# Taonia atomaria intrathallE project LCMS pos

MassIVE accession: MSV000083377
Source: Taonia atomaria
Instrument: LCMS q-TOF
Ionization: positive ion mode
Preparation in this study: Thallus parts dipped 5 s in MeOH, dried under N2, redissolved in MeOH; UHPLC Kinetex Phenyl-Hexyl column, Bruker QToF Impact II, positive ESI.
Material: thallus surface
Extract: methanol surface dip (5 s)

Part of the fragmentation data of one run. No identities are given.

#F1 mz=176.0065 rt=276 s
72.9862(64)|78.9969(232)|88.9813(59)
97.0080(590)|106.9919(999)|116.9762(787)
125.0026(892)|130.0078(81)|134.9864(64)
148.0185(370)

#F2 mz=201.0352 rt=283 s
97.0077(184)|106.9920(677)|116.9763(597)
125.0024(765)|128.9510(96)|148.0191(208)
158.0031(276)|169.0134(999)|176.0139(219)
184.9696(80)

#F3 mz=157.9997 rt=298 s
56.9645(999)|58.0654(726)|85.0655(170)
97.0073(262)|113.9639(155)|116.9751(194)
123.1163(163)|125.0015(310)|125.0237(121)
156.0800(182)

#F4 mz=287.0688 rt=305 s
180.0799(229)|214.0867(195)|224.0705(332)
226.0852(103)|241.0969(999)|242.1005(196)
252.0649(442)|255.0473(834)|270.0766(537)
271.0774(152)

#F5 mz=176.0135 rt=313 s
72.9864(87)|78.9971(266)|97.0079(708)
106.9920(999)|116.9765(852)|120.0236(70)
125.0027(924)|130.0080(113)|134.9866(76)
148.0186(337)

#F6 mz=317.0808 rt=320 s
57.0333(103)|58.0653(97)|145.1020(102)
200.9999(100)|211.0217(999)|212.0237(161)
253.0489(141)|276.1689(99)|285.0581(97)
315.1763(98)

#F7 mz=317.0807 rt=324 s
81.0698(198)|83.0495(160)|139.0376(138)
141.0157(188)|169.0117(193)|211.0211(999)
225.0363(157)|275.1602(127)|285.0601(335)
317.0827(161)

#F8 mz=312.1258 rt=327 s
81.0695(92)|115.0394(156)|143.0340(279)
161.0455(60)|171.0295(999)|172.0339(65)
186.0527(58)|201.0764(59)|217.0703(105)
245.0667(152)

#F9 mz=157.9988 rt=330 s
56.9646(870)|57.0696(138)|58.0650(999)
71.0492(137)|85.0650(152)|97.0076(327)
106.9922(138)|113.0367(160)|116.9758(322)
125.0028(426)

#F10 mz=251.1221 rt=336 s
59.0492(999)|91.0543(242)|95.0852(289)
115.0382(298)|138.9940(226)|143.0338(580)
166.9589(257)|184.9687(887)|229.0301(274)
251.1261(598)

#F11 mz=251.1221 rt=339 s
59.0491(999)|98.9836(194)|133.1006(298)
143.0332(333)|152.1427(195)|184.9694(492)
193.0137(227)|207.9854(263)|229.0304(253)
251.1243(228)

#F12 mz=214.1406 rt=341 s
106.9922(150)|107.0859(208)|125.0023(155)
133.1009(281)|135.1168(383)|158.0031(143)
161.0960(245)|176.0131(145)|179.1067(999)
197.1172(493)

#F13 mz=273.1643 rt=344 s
81.0705(38)|105.0699(34)|107.0857(38)
119.0851(35)|128.9506(50)|146.9607(105)
153.9550(35)|234.9528(79)|271.1523(132)
273.1674(999)

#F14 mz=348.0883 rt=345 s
181.0498(73)|183.0291(186)|193.0127(177)
209.0441(93)|211.0237(300)|221.0082(999)
222.0120(115)|253.0346(548)|254.0395(73)
257.0663(94)

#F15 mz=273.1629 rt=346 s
93.0709(435)|109.1020(466)|128.9511(999)
135.1167(443)|146.9612(677)|147.1166(392)
172.1110(645)|216.9414(526)|234.9517(763)
271.1502(795)

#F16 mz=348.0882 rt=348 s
98.9848(86)|183.0295(149)|193.0132(196)
197.0453(75)|211.0236(327)|221.0083(999)
222.0125(96)|253.0345(381)|257.0671(146)
267.0499(71)

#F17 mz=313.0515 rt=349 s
58.0654(140)|155.0341(354)|161.0968(129)
165.0192(518)|183.0289(464)|186.1501(225)
193.0135(999)|211.0245(417)|221.0085(864)
222.0119(245)

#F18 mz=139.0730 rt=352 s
56.9648(290)|57.0328(156)|69.0331(296)
71.0493(323)|82.0134(171)|84.9594(156)
97.0283(999)|98.9838(242)|116.9938(123)
118.0350(219)

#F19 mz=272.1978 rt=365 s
81.0686(208)|95.0856(242)|107.0845(129)
121.1018(133)|128.9503(188)|146.0967(344)
146.9617(269)|214.1598(167)|215.1683(137)
272.2015(999)

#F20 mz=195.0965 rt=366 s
91.0540(290)|93.0708(297)|105.0697(249)
107.0854(501)|113.9637(878)|131.9742(525)
133.1011(999)|135.0441(233)|161.0962(499)
179.1068(742)

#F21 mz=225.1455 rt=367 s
97.9690(640)|128.9514(171)|131.9740(350)
141.9589(360)|159.9688(390)|166.9592(288)
174.9846(318)|181.9516(176)|184.9695(999)
207.9857(292)

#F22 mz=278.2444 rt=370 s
60.0808(999)|107.0857(290)|121.1010(195)
145.1007(179)|149.0234(362)|201.1635(250)
213.9222(376)|234.9510(729)|252.9620(217)
257.9680(196)

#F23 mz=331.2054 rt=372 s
98.9840(140)|121.1010(24)|123.1171(20)
133.1013(21)|137.0240(20)|145.1014(20)
149.0235(40)|291.1556(46)|329.1927(88)
331.2096(999)

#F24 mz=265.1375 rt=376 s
81.0699(198)|95.0855(189)|107.0850(225)
109.0644(194)|145.1022(241)|173.1318(209)
184.9693(999)|196.0656(192)|207.9859(363)
265.1405(208)

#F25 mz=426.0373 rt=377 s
57.0700(76)|71.0855(173)|81.0700(48)
85.1011(65)|127.0757(53)|155.0690(51)
192.0889(48)|194.1039(46)|246.9615(999)
247.9638(112)

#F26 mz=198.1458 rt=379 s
97.0078(252)|106.9920(907)|107.0859(93)
116.9762(812)|125.0026(999)|133.1009(150)
148.0189(364)|158.0029(367)|161.0967(105)
176.0137(346)

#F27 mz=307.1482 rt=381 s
67.0537(88)|69.0702(70)|81.0698(174)
91.0534(72)|95.0856(130)|105.0716(68)
121.1009(146)|235.1704(73)|239.0460(70)
307.1527(999)

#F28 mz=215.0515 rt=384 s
106.9920(270)|116.9757(315)|125.0024(399)
131.9291(80)|148.0190(180)|149.9409(92)
158.0027(402)|167.9509(93)|176.0134(312)
183.0285(999)

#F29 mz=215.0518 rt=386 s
97.0078(41)|106.9920(131)|109.1016(49)
116.9764(140)|125.0023(210)|148.0184(63)
158.0028(169)|176.0136(211)|183.0289(999)
184.0325(96)

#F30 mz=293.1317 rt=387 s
85.1016(147)|91.0542(810)|95.0856(279)
98.9847(232)|117.0695(311)|134.0959(237)
145.0088(235)|148.1126(999)|202.1461(350)
253.0499(159)

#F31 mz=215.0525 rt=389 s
68.9973(29)|84.9594(34)|106.9920(109)
116.9762(96)|125.0022(104)|148.0183(52)
158.0030(110)|176.0134(124)|183.0288(999)
184.0319(86)

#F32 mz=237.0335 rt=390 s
81.0699(181)|91.0547(235)|93.0700(216)
105.0697(181)|107.0855(320)|133.1013(291)
135.1168(457)|161.0967(230)|179.1070(837)
197.1177(999)

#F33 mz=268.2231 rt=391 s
83.0496(332)|93.0710(284)|95.0858(211)
133.1011(317)|147.1168(431)|149.1326(999)
166.9594(252)|184.9691(501)|189.1641(745)
266.2478(550)

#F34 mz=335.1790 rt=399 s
58.0653(32)|69.0701(29)|83.0876(38)
121.1008(32)|123.1173(41)|131.0856(45)
161.1306(57)|199.1475(30)|293.1713(107)
335.1836(999)

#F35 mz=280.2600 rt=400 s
60.0808(999)|81.0704(363)|95.0853(270)
105.0699(500)|133.1014(337)|147.1171(310)
149.0229(467)|203.1796(582)|219.1742(296)
280.2635(964)

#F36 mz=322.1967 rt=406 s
81.0701(240)|93.0698(240)|105.0702(248)
121.1015(324)|131.0853(247)|149.0956(999)
157.1007(229)|159.1168(259)|162.1273(411)
264.2312(237)

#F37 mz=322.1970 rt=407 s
88.1122(637)|91.0541(290)|95.0857(350)
105.0700(304)|121.1011(481)|149.0961(999)
157.1020(324)|159.1170(352)|162.1275(445)
264.2320(415)

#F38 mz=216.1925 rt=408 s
55.0542(254)|69.0695(202)|83.0857(283)
97.0078(183)|106.9919(859)|116.9762(699)
125.0026(999)|148.0187(341)|158.0036(833)
176.0136(996)

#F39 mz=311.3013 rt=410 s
69.0697(64)|72.0815(97)|83.0857(67)
91.0552(60)|126.0916(239)|147.1152(66)
252.2321(999)|253.2365(290)|295.0850(66)
311.3044(248)

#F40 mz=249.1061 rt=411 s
59.0490(163)|81.0700(227)|91.0537(147)
95.0849(189)|105.0705(186)|109.1013(200)
145.1010(195)|166.9578(159)|184.9697(323)
249.1096(999)

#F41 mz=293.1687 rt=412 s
69.0333(191)|81.0697(195)|95.0855(142)
121.1009(255)|147.1173(231)|157.0500(321)
203.1799(254)|251.1259(221)|251.1620(265)
293.1730(999)

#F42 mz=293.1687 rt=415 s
81.0698(109)|93.0702(100)|115.0378(100)
119.0856(99)|157.0493(348)|159.1174(102)
203.1797(180)|235.1718(141)|251.1263(130)
293.1727(999)

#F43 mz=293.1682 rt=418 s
79.0549(195)|81.0695(150)|105.0709(150)
121.1009(148)|133.1028(174)|137.0959(152)
157.0499(542)|166.9958(338)|182.9914(242)
293.1723(999)

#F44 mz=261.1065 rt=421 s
69.0693(330)|91.0545(599)|105.0705(451)
109.1013(420)|135.0827(293)|145.1009(411)
153.0925(397)|181.0860(783)|201.1646(403)
203.1256(999)

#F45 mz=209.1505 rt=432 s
71.0489(430)|84.9601(921)|95.0865(237)
123.0804(999)|125.9858(240)|138.9915(610)
143.9973(311)|151.1124(233)|162.0067(533)
184.9698(323)

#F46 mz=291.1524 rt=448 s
88.0759(142)|105.0699(148)|119.0864(141)
161.1314(136)|165.0920(128)|217.1583(208)
227.2000(160)|228.2042(158)|235.1700(478)
291.1563(999)

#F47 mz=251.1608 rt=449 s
69.0697(409)|71.0492(833)|95.0855(432)
105.0696(429)|119.0856(796)|121.1008(515)
127.1119(999)|137.0963(395)|145.1006(477)
175.1474(549)

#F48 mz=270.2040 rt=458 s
81.0699(185)|95.0857(263)|109.1018(212)
119.0856(149)|121.1015(142)|165.0912(248)
175.1485(363)|179.1065(189)|217.1587(188)
235.1697(999)

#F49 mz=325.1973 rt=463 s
81.0702(254)|93.0705(497)|107.0858(205)
125.0597(329)|149.1323(770)|153.0547(999)
171.0654(383)|215.1067(388)|271.1702(272)
289.1800(261)

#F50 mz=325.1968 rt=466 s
81.0699(312)|93.0700(570)|98.9849(323)
107.0858(267)|121.1014(241)|125.0593(352)
149.1322(999)|153.0546(947)|171.0648(510)
215.1066(391)

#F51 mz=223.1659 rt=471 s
81.0701(195)|83.0494(255)|95.0858(167)
119.0855(122)|123.0808(129)|139.0503(240)
148.0555(368)|149.0231(270)|157.0607(999)
180.0773(118)

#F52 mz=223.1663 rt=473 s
81.0696(157)|83.0489(244)|93.0700(165)
95.0857(111)|97.9690(141)|139.0502(273)
148.0555(273)|149.0234(852)|157.0610(999)
180.0773(120)

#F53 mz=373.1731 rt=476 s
79.0538(475)|91.0547(537)|141.0539(462)
161.1330(436)|197.1089(786)|199.1071(508)
241.1210(524)|247.1704(436)|283.1691(704)
301.1792(999)

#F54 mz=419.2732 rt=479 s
81.0696(10)|121.1013(9)|135.1173(6)
199.1479(6)|251.1625(10)|279.1557(14)
359.1846(8)|417.1908(8)|417.2611(34)
419.2775(999)

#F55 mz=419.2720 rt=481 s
81.0704(9)|119.0846(6)|147.1170(7)
251.1640(11)|279.1574(11)|301.1804(8)
401.2683(7)|417.1879(6)|417.2614(40)
419.2769(999)

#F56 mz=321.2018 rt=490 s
81.0695(390)|93.0704(465)|95.0856(336)
105.0705(317)|145.1011(502)|157.1017(366)
159.1167(383)|195.1015(480)|201.1637(999)
219.1019(569)

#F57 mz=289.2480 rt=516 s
69.0700(346)|81.0701(999)|88.0758(490)
93.0704(355)|95.0860(852)|106.0862(383)
107.0856(390)|109.1013(386)|121.1012(374)
149.1323(326)

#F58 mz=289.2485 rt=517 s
69.0697(353)|81.0698(999)|93.0705(391)
95.0859(815)|106.0861(307)|107.0859(415)
109.1012(478)|121.1008(373)|123.1167(330)
135.1168(377)

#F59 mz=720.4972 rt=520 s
403.2834(23)|416.2629(22)|700.4790(22)
702.4944(999)|703.4975(379)|704.5013(105)
720.5051(955)

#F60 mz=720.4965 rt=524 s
403.2829(73)|416.2644(22)|700.4808(21)
702.4949(999)|703.4979(361)|704.5016(114)
705.5062(22)|718.4893(115)|720.5054(967)
